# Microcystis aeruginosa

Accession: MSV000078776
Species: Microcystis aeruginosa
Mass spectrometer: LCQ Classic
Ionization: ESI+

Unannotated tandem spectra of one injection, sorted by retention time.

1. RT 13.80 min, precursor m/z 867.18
293.9520 17
296.9055 10
379.1504 13
421.9426 9
467.9449 6
545.2751 7
547.7131 20
550.1104 9
572.9955 10
590.9163 20
609.1990 15
618.4890 8
619.1726 8
635.0781 31
637.1643 100
644.0271 29
645.3159 6
663.1210 42
671.9026 28
689.8964 28
721.3411 6
722.8257 5
750.9425 8
772.2839 4
782.2219 12
839.1166 56
847.6599 12
849.3054 29

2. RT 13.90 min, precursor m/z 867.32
361.8737 19
404.8260 10
419.6683 9
462.9945 14
488.0069 20
505.8757 19
508.8253 12
517.9966 8
545.2909 8
550.3102 15
578.1187 21
590.9744 11
635.0901 100
637.0571 49
663.0850 89
671.8582 18
680.9575 35
690.1931 17
696.1787 11
703.3979 10
705.0574 12
708.0848 15
723.1479 14
781.6174 7
821.0082 8
830.5737 12
838.9386 14
848.6655 18

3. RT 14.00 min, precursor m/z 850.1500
487.9010 100
496.1550 6
576.4216 13
600.4204 8
688.5094 7
704.4602 9
781.8185 30
821.5242 19

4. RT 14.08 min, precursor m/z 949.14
390.7795 22
489.8324 11
490.7496 13
568.8420 20
586.9186 100
587.9407 8
618.8910 20
670.4834 21
677.4919 12
702.9907 4
732.7158 6
733.3425 6
735.0564 7
751.4944 8
794.0288 17
812.9379 10
881.0944 87

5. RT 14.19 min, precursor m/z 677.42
365.2957 7
421.3845 8
515.3723 100

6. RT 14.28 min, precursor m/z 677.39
421.1685 9
515.2351 100
515.9490 7

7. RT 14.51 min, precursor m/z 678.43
515.9149 100
563.9331 27

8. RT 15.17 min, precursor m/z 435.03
320.9190 100
325.3743 4
356.9886 8
360.0557 12
361.0448 23
377.1862 6
390.2586 3
393.2325 6

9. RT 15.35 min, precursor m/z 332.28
239.4832 6
240.1379 100

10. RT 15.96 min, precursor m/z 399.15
198.8239 23
238.1276 12
242.9729 7
298.8811 100
356.1408 4
357.8236 11

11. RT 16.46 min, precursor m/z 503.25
358.8839 11
359.9430 3
484.9811 100
485.9948 38

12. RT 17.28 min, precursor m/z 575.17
181.8879 4
212.7519 35
266.7729 11
335.1736 4
363.0416 17
506.8919 100
529.2120 12
556.8101 4

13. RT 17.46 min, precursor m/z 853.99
298.2830 27
356.9235 23
384.0287 13
430.3668 100
445.8419 25
504.9392 19
505.5766 12
638.9531 44
691.9395 14
700.5614 17
717.5601 47
791.3307 17
813.1017 11
816.4910 12
817.5089 12
818.3357 51
837.6965 18

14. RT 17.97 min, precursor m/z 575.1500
344.7325 13
375.7499 19
425.7990 6
466.1015 100
466.7753 40
467.5275 9
483.7673 6
506.8909 6

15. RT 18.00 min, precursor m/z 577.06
344.7484 7
346.7808 6
375.7506 5
376.8243 8
377.6771 12
427.9540 5
465.9734 13
466.6696 28
467.4828 64
468.4247 100
469.4590 9
484.7571 7
485.7476 10

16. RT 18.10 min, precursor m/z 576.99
213.8191 5
268.1617 6
317.2100 4
334.7096 5
336.0518 10
344.8217 6
360.1206 7
374.2654 3
375.7553 7
376.8346 5
377.8638 25
426.0154 7
466.2779 34
467.4180 65
468.4603 100
485.7380 15
506.8536 9
507.9568 45
513.2332 3

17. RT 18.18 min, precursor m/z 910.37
513.1292 4
537.6633 8
551.5380 3
587.0679 11
612.9983 20
631.0503 100
632.1311 46
667.5846 5
741.2188 3
751.0896 4
891.1038 4

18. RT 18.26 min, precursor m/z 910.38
488.3193 4
551.1653 10
612.9395 20
630.9781 100
632.1277 30
633.3467 5
688.8376 6
705.3746 4
742.8093 13
849.1367 4

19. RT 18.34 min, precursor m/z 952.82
398.1851 10
398.9773 4
399.7382 6
506.7994 100
507.7785 77
508.8365 7

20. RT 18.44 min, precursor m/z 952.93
399.9155 22
506.8046 21
508.7794 16
604.8538 20
638.7703 8
644.8584 8
653.2896 9
660.7131 11
661.8450 29
666.4561 8
837.5731 16
842.8328 19
867.3218 19
951.2072 100

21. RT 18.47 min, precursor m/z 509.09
236.7811 10
247.8668 9
278.8960 9
308.1116 7
309.8013 37
357.6757 11
359.3223 15
397.1975 5
399.6960 18
400.4324 100
416.2966 6
417.6691 4
419.0691 3

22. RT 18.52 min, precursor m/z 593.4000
506.3013 3
533.1926 100
534.1648 39
565.1907 5

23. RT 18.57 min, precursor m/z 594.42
389.2465 21
508.8638 15
534.1615 100
535.0190 29
562.0204 7
565.0405 8
567.3909 13
576.3347 11

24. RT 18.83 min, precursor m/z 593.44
533.1582 100
534.1301 17
575.1128 4

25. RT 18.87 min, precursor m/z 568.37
167.1142 7
191.1768 9
193.1917 14
211.2487 18
220.9969 9
253.9637 11
263.0912 9
294.9957 9
295.8431 9
313.1779 12
345.8293 7
358.8500 9
361.2411 12
362.8450 16
375.3552 14
383.1918 16
387.1677 10
394.0820 15
400.9771 9
403.8972 12
443.8834 22
449.2937 8
451.0833 10
465.0590 10
475.2264 8
476.0177 100
480.0618 11
536.1848 32

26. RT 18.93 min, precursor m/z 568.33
177.0122 28
192.0221 15
256.9833 25
290.9736 21
307.2069 10
337.1692 20
342.3132 11
360.9467 20
377.0897 17
384.0394 27
387.2378 22
391.2675 10
432.9479 17
439.2736 10
444.1099 77
455.4781 17
475.0423 65
475.9224 100
482.9565 17
488.0568 56
507.5096 31
521.3291 11
524.9177 14
533.5081 12
535.4595 24
536.2217 100
549.0547 73
551.0552 15

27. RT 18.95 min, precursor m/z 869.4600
520.0042 5
533.1633 35
534.2561 17
561.0580 4
575.2079 4
591.2200 21
592.3654 18
593.1493 100
594.1487 24
643.0579 4
810.1583 4

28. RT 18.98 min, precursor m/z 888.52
403.0186 7
518.5818 5
520.9749 4
539.9202 20
541.7004 5
551.1234 7
575.0325 6
576.1326 6
582.4404 7
591.0229 100
592.2019 28
605.1128 5
607.2406 12
608.2217 3
609.1052 35
610.1843 20
611.4358 5
614.1073 17
615.0367 5
616.0508 16
698.7719 6
829.1656 6
843.4952 3
869.1169 77
870.1293 45

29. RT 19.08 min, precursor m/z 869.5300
520.0698 4
533.0282 30
534.1320 9
575.3083 5
591.0854 16
592.1616 26
593.0874 100
594.1292 43
595.0203 4

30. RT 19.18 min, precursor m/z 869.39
460.0789 3
520.3551 3
533.1920 29
534.0728 6
590.9822 8
593.0306 100
594.2351 17
595.7645 4
669.1204 6

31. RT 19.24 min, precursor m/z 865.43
533.1593 46
534.2854 5
592.2031 15
593.1451 100
594.2014 10
795.3174 4
796.1353 3

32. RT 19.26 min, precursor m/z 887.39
517.4058 4
533.0076 4
534.3224 11
538.5985 8
539.2344 52
548.0514 13
568.9404 4
575.1907 17
591.0675 100
592.3083 10
593.1741 69
594.4714 4
607.0337 46
607.8984 19
609.1882 57
610.0452 8
614.2917 7
614.9756 56
725.4060 3
734.9421 4
802.6207 3
828.3893 8
838.0909 5
848.8627 4
854.0000 10
868.2131 10
869.1211 75
870.0314 4

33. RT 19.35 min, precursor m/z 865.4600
533.1333 43
592.1356 15
593.1367 100
594.1217 8
795.1802 4

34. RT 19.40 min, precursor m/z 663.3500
494.9554 13
550.9696 53
607.0532 100

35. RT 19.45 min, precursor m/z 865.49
533.1793 44
534.1750 7
592.1223 11
593.1477 100
594.0740 14

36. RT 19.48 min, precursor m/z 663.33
495.2428 11
550.9822 45
607.0247 100

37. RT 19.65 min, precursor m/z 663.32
495.0897 20
551.0061 55
607.0222 100

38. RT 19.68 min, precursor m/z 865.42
533.1895 43
592.2023 12
593.1267 100
594.1711 6

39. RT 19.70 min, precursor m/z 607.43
195.8177 6
252.8833 5
298.8593 5
308.8874 3
335.7247 5
336.7102 3
498.3718 17
520.4799 5
530.7476 7
547.1173 100
548.2196 45

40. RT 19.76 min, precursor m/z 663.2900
494.9969 9
550.9634 73
591.2739 3
607.0110 100
608.5676 5

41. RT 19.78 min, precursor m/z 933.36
593.0603 4
594.9923 18
654.0696 100
655.0408 58
656.0352 20
933.3726 10

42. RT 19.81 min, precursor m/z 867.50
533.2134 41
534.1583 12
592.2311 8
593.1597 100
594.2158 26

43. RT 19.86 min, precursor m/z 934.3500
595.0800 22
596.0989 5
654.0605 36
655.0133 100
656.0046 95
657.0426 13
902.1692 3

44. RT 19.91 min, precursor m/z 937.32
597.1176 4
598.1321 9
599.0598 10
656.0557 4
656.9199 20
657.9619 100
658.9404 34

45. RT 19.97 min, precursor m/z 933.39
595.0349 31
654.0564 100
654.9856 69
656.0122 40

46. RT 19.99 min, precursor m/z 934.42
595.0520 25
596.0269 7
623.9099 4
654.0671 39
654.9856 100
655.9858 100
657.0510 18

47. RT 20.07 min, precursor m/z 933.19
593.0209 4
595.0679 7
654.0564 100
655.0156 42
656.0652 6
900.3051 3

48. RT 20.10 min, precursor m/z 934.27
595.0657 21
596.0632 3
654.0729 46
655.0387 100
656.0049 84
657.0237 5
900.9503 3
902.2892 4

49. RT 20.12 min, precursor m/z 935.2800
595.0566 8
596.0867 7
597.0815 9
654.1499 3
655.0176 26
656.0134 100
656.9795 53
658.0142 11

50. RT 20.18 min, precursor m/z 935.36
595.0457 9
596.0754 9
597.0691 15
654.9750 34
656.0117 100
657.0027 59
658.0271 28

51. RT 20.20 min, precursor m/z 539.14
171.8681 25
195.9215 53
197.0078 9
285.1995 17
298.6895 23
300.7516 4
308.7546 100
376.6829 13
387.0788 11
389.8160 4
399.1910 16
420.8177 3
430.2980 28
431.4441 7
446.1008 5
462.8112 52
463.7734 11
